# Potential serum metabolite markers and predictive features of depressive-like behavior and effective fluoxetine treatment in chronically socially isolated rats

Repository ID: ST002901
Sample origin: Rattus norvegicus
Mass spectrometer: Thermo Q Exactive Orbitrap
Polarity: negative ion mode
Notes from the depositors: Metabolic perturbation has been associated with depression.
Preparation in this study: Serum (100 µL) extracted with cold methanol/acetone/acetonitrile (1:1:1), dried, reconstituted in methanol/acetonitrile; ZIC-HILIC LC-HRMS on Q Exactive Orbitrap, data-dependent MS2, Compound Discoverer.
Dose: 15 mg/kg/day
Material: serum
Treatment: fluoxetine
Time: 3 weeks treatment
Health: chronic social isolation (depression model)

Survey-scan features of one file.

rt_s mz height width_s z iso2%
1452 129.0207 1.7e4 20 - -
1452 196.9441 1.5e4 20 - -
1452 234.9172 1.2e4 43 - -
1452 266.9100 9.5e3 20 - -
1452 278.9429 9.0e3 37 - -
1456 197.8528 9.3e4 47 - -
1456 178.8659 6.1e4 47 - -
1456 199.8504 4.9e4 47 1 43
1456 151.0411 2.1e4 250 - -
1456 232.9204 1.3e4 30 - -
1459 176.8270 6.4e4 60 - -
1459 92.9755 6.1e4 757 - -
1459 184.8585 1.6e4 50 - -
1459 262.7995 1.3e4 40 - -
1459 225.8901 1.0e4 53 - -
1459 264.7970 9.9e3 20 - -
1459 190.8915 7.1e3 37 - -
1462 185.0827 8.1e3 76 - -
1466 176.9259 7.3e3 130 - -
1469 172.8309 5.0e5 57 1 -
1469 129.0570 4.4e5 27 - -
1469 157.8731 9.2e4 404 - -
1469 159.8705 2.8e4 160 - -
1469 94.9728 2.7e4 513 - -
1469 175.8291 1.7e4 50 - -
1472 116.9085 2.4e5 40 - -
1472 118.9054 2.3e5 43 - -
1472 352.8536 1.1e4 30 - -
1472 94.0395 7.9e3 33 - -
1476 126.9372 4.1e5 20 - -
1476 89.0028 6.4e4 57 - -
1476 89.0092 1.1e4 93 - -
1479 61.9883 4.6e5 20 - -
1479 146.9398 3.6e5 133 - -
1479 129.0207 2.3e4 210 - -
1479 368.9500 1.2e4 156 - -
1479 286.9695 8.2e3 27 - -
1482 132.8691 4.3e5 23 - -
1482 216.8944 3.0e4 100 - -
1482 203.9372 2.8e4 750 - -
1482 158.0161 8.6e3 103 - -
1486 89.0223 3.0e5 96 - -
1486 125.0369 7.2e3 90 - -
1492 126.9372 4.3e5 17 - -
1492 129.0570 3.8e5 30 - -
1492 75.0090 3.3e5 17 - -
1492 77.0157 1.1e4 20 - -
1492 141.9136 8.2e3 140 - -
1492 130.8764 7.3e3 77 - -
1496 91.0293 2.1e5 113 - -
1496 101.0254 1.4e5 30 - -
1496 126.8823 7.3e4 123 - -
1499 189.9323 8.8e4 57 - -
1499 89.0158 3.8e4 30 - -
1499 103.9212 1.0e4 96 - -
1499 233.9580 8.0e3 67 - -
1502 89.0482 4.3e4 17 - -
1502 61.9892 7.3e3 53 - -
1502 146.9427 7.0e3 23 - -
1506 86.0002 1.6e5 73 - -
1506 77.0156 1.1e4 23 - -
1506 153.9011 7.6e3 86 - -
1509 116.9085 1.8e5 76 - -
1509 89.0476 5.0e4 47 - -
1509 185.8461 4.3e4 123 - -
1509 172.8686 3.3e4 130 - -
1509 145.9428 3.2e4 53 - -
1509 143.9635 7.2e3 37 - -
1512 126.9372 4.0e5 30 - -
1512 132.8691 3.6e5 43 - -
1512 75.0090 3.1e5 33 - -
1512 118.9054 2.0e5 66 - -
1512 137.0256 6.1e4 87 - -
1512 66.0097 5.0e4 136 - -
1512 199.8875 9.4e3 107 - -
1515 183.8490 6.7e4 170 - -
1515 72.9932 2.5e4 244 - -
1515 181.8540 7.0e3 133 - -
1519 178.8441 7.0e3 93 - -
1522 143.0361 1.5e4 140 - -
1522 187.8431 7.6e3 140 - -
1522 332.8998 7.3e3 83 - -
1525 101.0254 1.4e5 37 - -
1525 243.9130 7.7e3 113 - -
1529 77.0156 1.0e4 40 - -
1529 112.0054 7.9e3 241 - -
1535 89.0159 3.4e4 20 - -
1535 160.8404 1.1e4 17 - -
1535 140.0112 8.9e3 40 - -
1539 126.9372 3.3e5 46 - -
1539 75.0090 3.0e5 30 - -
1539 86.0002 1.8e5 43 - -
1542 129.0571 3.1e5 60 - -
1542 89.0471 5.0e4 33 - -
1542 89.0042 2.2e4 20 - -
1545 89.0073 1.6e4 27 - -
1545 215.0103 8.4e3 306 - -
1549 103.0412 3.4e5 17 - -
1552 89.0478 4.9e4 67 - -
1552 187.9426 2.1e4 66 - -
1552 123.9032 8.5e3 110 - -
1552 224.9092 7.6e3 137 - -
1555 89.0338 3.8e4 23 - -
1559 132.8691 3.3e5 27 - -
1559 103.0411 3.3e5 110 - -
1562 83.0255 6.9e4 20 - -
1562 89.0344 3.8e4 27 - -
1562 89.0164 3.6e4 27 - -
1562 89.0018 3.6e4 17 - -
1565 77.0157 9.0e3 40 - -
1572 61.9883 5.7e5 54 - -
1572 212.8648 8.0e3 200 - -
1575 75.0090 2.9e5 44 - -
1575 126.9372 2.9e5 44 - -
1575 128.9343 2.0e5 60 - -
1575 73.9707 7.4e4 100 - -
1575 210.8678 1.8e4 184 - -
1575 122.0342 7.8e3 57 - -
1579 66.0098 5.9e4 27 - -
1579 221.0127 1.1e4 227 - -
1579 149.9981 7.8e3 44 - -
1579 178.8161 7.1e3 20 - -
1582 86.0002 2.1e5 20 - -
1582 71.0139 5.5e4 148 - -
1582 229.9527 1.4e4 70 - -
1586 89.0028 5.0e4 30 - -
1596 224.9998 2.4e4 263 - -
1596 174.8298 1.8e4 37 - -
1599 89.0479 4.4e4 10 - -
1599 171.9479 1.8e4 131 - -
1599 172.9586 1.4e4 74 - -
1602 92.0351 5.5e5 13 - -
1602 129.0571 2.8e5 33 - -
1602 337.0128 1.0e4 87 - -
1606 86.0002 2.1e5 23 - -
1606 137.0256 4.2e4 27 - -
1606 235.9540 1.6e4 34 - -
1606 292.9866 1.2e4 217 - -
1606 208.9351 1.2e4 63 - -
1606 282.9576 8.6e3 84 - -
1609 141.8691 1.5e5 70 - -
1609 269.0254 1.5e4 94 - -
1609 112.9905 9.7e3 20 - -
1609 88.9890 7.3e3 148 - -
1616 66.0097 7.9e4 70 - -
1616 137.0256 3.9e4 20 - -
1616 162.8471 1.2e4 67 - -
1616 160.8504 1.0e4 47 - -
1619 89.0470 4.7e4 37 - -
1619 140.9873 2.7e4 207 - -
1619 148.9811 1.9e4 278 - -
1619 77.0154 8.4e3 37 - -
1622 165.8375 1.4e4 94 - -
1626 202.0422 7.1e3 33 - -
1629 132.8691 2.2e5 80 - -
1629 66.0097 7.8e4 20 - -
1629 166.8341 5.3e4 141 - -
1629 89.0024 5.1e4 20 - -
1629 191.1085 8.0e3 27 - -
1632 92.0351 5.2e5 27 - -
1632 86.0002 2.5e5 57 - -
1632 75.0090 2.4e5 47 - -
1632 159.8797 2.1e5 110 - -
1632 161.8768 1.2e5 100 1 -
1632 158.8477 1.0e5 161 - -
1632 83.0255 8.6e4 40 - -
1632 185.8664 6.5e4 121 - -
1632 216.8770 5.3e4 107 - -
1632 138.0320 3.1e4 190 - -
1632 212.8852 1.1e4 94 - -
1632 214.9711 7.9e3 177 - -
1636 61.9883 5.6e5 33 - -
1636 141.8691 2.8e5 43 - -
1636 101.0254 1.2e5 114 - -
1636 186.8984 1.9e4 104 - -
1636 173.9633 7.0e3 87 - -
1639 137.0256 4.8e4 81 - -
1649 92.0351 4.9e5 17 - -
1649 129.0571 2.6e5 47 - -
1649 143.8662 1.8e5 121 - -
1649 214.8806 1.6e5 121 - -
1649 118.9054 1.2e5 23 - -
1649 122.8955 6.0e4 121 - -
1649 146.9842 5.4e4 315 - -
1649 145.8633 2.8e4 121 - -
1649 163.8739 2.1e4 100 - -
1649 157.8843 1.3e4 100 - -
1649 183.8988 1.2e4 141 - -
1649 89.0078 9.4e3 50 - -
1649 149.9986 8.5e3 70 - -
1649 188.8955 7.8e3 27 - -
1649 267.8479 7.6e3 37 - -
1652 89.0026 4.5e4 40 - -
1652 188.8623 2.9e4 121 - -
1652 139.8740 2.3e4 114 - -
1652 124.8924 1.9e4 117 - -
1652 162.8336 9.3e3 77 - -
1652 111.0102 8.0e3 60 - -
1652 206.7898 7.0e3 54 - -
1662 103.0411 2.3e5 23 - -
